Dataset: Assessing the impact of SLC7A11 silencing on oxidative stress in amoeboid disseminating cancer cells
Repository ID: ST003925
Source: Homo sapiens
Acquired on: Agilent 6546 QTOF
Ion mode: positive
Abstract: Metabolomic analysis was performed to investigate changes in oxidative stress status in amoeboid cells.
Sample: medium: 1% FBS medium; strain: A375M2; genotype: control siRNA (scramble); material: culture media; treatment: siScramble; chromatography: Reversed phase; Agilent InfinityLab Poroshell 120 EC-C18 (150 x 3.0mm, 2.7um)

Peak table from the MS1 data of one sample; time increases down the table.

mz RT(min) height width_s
955.695 0.13 6.7e3 6
1052.859 0.15 2.8e4 5
569.309 0.15 5.7e3 8
574.458 0.17 1.8e4 4
122.070 0.17 1.4e4 3
350.890 0.17 1.3e4 3
282.903 0.18 1.4e4 4
556.367 0.18 1.0e4 3
599.363 0.18 8.4e3 6
266.926 0.18 5.5e3 5
140.916 0.20 2.9e4 6
344.873 0.20 2.3e4 4
143.996 0.20 2.3e4 11
339.371 0.20 2.2e4 6
110.008 0.20 2.1e4 15
128.018 0.20 1.4e4 9
214.926 0.20 1.3e4 6
474.830 0.20 1.2e4 5
328.896 0.20 1.0e4 5
458.854 0.20 8.8e3 4
182.962 0.20 7.2e3 4
218.909 0.20 7.0e3 5
170.927 0.20 6.7e3 7
215.920 0.20 6.2e3 4
534.383 0.20 5.9e3 4
162.973 0.22 9.5e3 7
100.956 0.22 6.0e3 13
186.006 0.23 1.3e4 13
140.001 0.23 1.2e4 15
136.930 0.30 2.1e4 7
160.180 0.38 1.5e4 11
126.127 0.40 3.3e4 9
120.935 0.40 2.2e4 6
143.153 0.40 1.0e4 9
204.887 0.43 7.5e3 8
298.868 0.45 2.5e4 17
288.840 0.47 9.3e3 6
174.877 0.47 8.7e3 22
117.930 0.48 2.0e4 17
282.891 0.48 8.1e3 16
126.935 0.50 1.7e4 17
252.863 0.50 1.1e4 12
109.941 0.50 6.2e3 17
450.807 0.52 1.1e4 14
218.888 0.52 7.7e3 18
236.898 0.53 3.7e4 18
101.949 0.53 1.6e4 5
118.946 0.53 8.6e3 16
233.890 0.53 7.8e3 11
100.963 0.53 5.7e3 18
456.823 0.53 5.6e3 16
224.885 0.55 6.2e3 14
255.943 0.55 5.8e3 20
642.734 0.57 5.6e3 13
428.826 0.58 3.6e4 16
116.940 0.58 3.5e4 23
239.965 0.60 1.1e4 16
626.769 0.60 9.9e3 14
648.751 0.60 5.7e3 11
196.916 0.63 1.6e4 18
434.842 0.63 1.3e4 16
410.815 0.63 9.3e3 15
610.804 0.65 1.0e4 14
202.923 0.65 9.6e3 20
802.730 0.65 6.9e3 16
394.848 0.65 6.6e3 19
418.876 0.65 5.6e3 19
239.966 0.67 1.3e4 21
394.839 0.67 6.7e3 6
414.839 0.68 1.4e4 18
398.872 0.68 1.4e4 14
200.928 0.68 1.0e4 12
198.917 0.68 6.9e3 12
302.890 0.68 6.3e3 16
412.859 0.70 3.4e4 17
214.926 0.70 2.0e4 10
604.788 0.70 1.4e4 18
532.436 0.70 6.0e3 8
218.938 0.72 1.8e4 12
246.933 0.72 1.7e4 16
590.800 0.72 1.6e4 17
118.085 0.72 6.4e3 19
278.905 0.72 5.9e3 14
124.086 0.73 1.0e4 40
786.764 0.73 7.7e3 17
121.050 0.75 2.5e4 16
766.763 0.75 1.1e4 17
780.750 0.75 1.1e4 18
574.833 0.77 1.2e4 18
942.726 0.77 1.1e4 16
126.054 0.78 1.5e4 57
1138.681 0.78 6.3e3 11
100.075 0.78 5.6e3 36
750.796 0.80 8.7e3 32
252.142 0.82 1.6e4 88
531.404 0.82 1.5e4 22
926.759 0.82 8.6e3 34
1278.684 0.82 6.6e3 25
728.837 0.82 6.0e3 6
405.844 0.83 1.4e4 37
358.881 0.85 1.1e4 22
110.939 0.85 9.1e3 39
1118.688 0.85 8.9e3 35
114.090 0.85 5.6e3 26
742.805 0.87 4.0e4 45
728.816 0.87 2.5e4 21
904.779 0.87 2.2e4 21
581.807 0.87 1.9e4 32
1102.720 0.87 9.3e3 29
923.005 0.87 7.5e3 49
757.768 0.87 7.2e3 26
1294.652 0.87 6.6e3 32
1080.741 0.88 2.1e4 23
880.821 0.90 1.2e4 25
1056.781 0.90 1.1e4 24
1430.687 0.90 9.4e3 30
528.895 0.92 2.8e4 27
178.974 0.92 9.8e3 32
1278.701 0.92 6.4e3 10
902.799 0.93 2.4e4 36
140.957 0.93 8.2e3 44
933.730 0.93 6.4e3 28
1078.762 0.95 2.5e4 31
1109.694 0.95 8.2e3 23
726.837 0.97 3.0e4 34
918.767 0.97 2.5e4 40
704.857 0.97 1.4e4 28
1270.692 0.97 1.1e4 32
1232.745 0.97 6.6e3 23
177.973 0.98 1.0e4 29
1446.662 0.98 6.8e3 20
1446.651 0.98 5.8e3 32
1254.726 1.00 1.7e4 26
1094.730 1.02 2.3e4 35
1292.671 1.03 1.8e4 41
1452.668 1.03 8.7e3 37
1628.626 1.03 5.7e3 33
375.903 1.07 1.1e4 75
1468.633 1.07 1.0e4 36
198.961 1.08 1.9e4 55
1308.638 1.10 7.5e3 47
1644.596 1.10 5.8e3 34
924.781 1.12 1.6e4 55
1132.676 1.12 9.2e3 61
551.867 1.12 6.6e3 50
392.882 1.13 7.7e3 61
1298.682 1.13 5.7e3 44
1276.705 1.15 1.3e4 45
1118.712 1.15 6.0e3 20
1100.742 1.17 1.4e4 46
940.746 1.20 2.0e4 58
748.819 1.20 1.6e4 61
1298.699 1.22 5.8e3 9
356.891 1.28 1.1e4 77
419.085 1.28 7.1e3 38
1116.708 1.30 1.8e4 50
1314.651 1.30 9.1e3 40
1490.612 1.32 7.5e3 40
572.857 1.33 2.0e4 67
104.106 1.37 5.8e3 53
956.714 1.38 1.2e4 66
1138.690 1.42 1.0e4 45
1122.725 1.42 6.4e3 48
372.869 1.45 2.9e4 97
1154.652 1.45 5.7e3 50
978.690 1.47 6.7e3 16
1160.673 1.47 5.6e3 33
1154.665 1.47 5.5e3 26
396.894 1.48 2.3e4 71
946.762 1.48 7.9e3 46
594.838 1.50 9.4e3 67
922.003 1.52 2.8e4 105
962.727 1.52 1.0e4 55
1314.655 1.52 6.3e3 22
764.784 1.53 2.3e4 79
394.872 1.55 7.7e3 65
201.101 1.55 6.1e3 63
102.942 1.58 1.1e4 108
770.800 1.58 8.0e3 54
1292.677 1.58 6.4e3 15
123.054 1.60 7.6e3 67
574.837 1.60 6.0e3 10
780.752 1.62 1.3e4 77
588.822 1.65 3.2e4 78
923.006 1.65 7.7e3 50
786.766 1.70 1.5e4 34
200.928 1.70 7.9e3 8
984.708 1.70 6.4e3 48
392.883 1.70 6.2e3 43
924.767 1.73 5.6e3 9
180.929 1.77 3.1e4 107
978.694 1.77 7.9e3 39
220.934 1.78 3.6e4 91
196.915 1.78 1.6e4 52
376.903 1.82 9.7e3 7
604.789 1.83 1.8e4 82
808.746 1.85 7.5e3 51
978.693 1.85 5.8e3 42
394.849 1.87 8.3e3 75
214.926 1.88 2.0e4 46
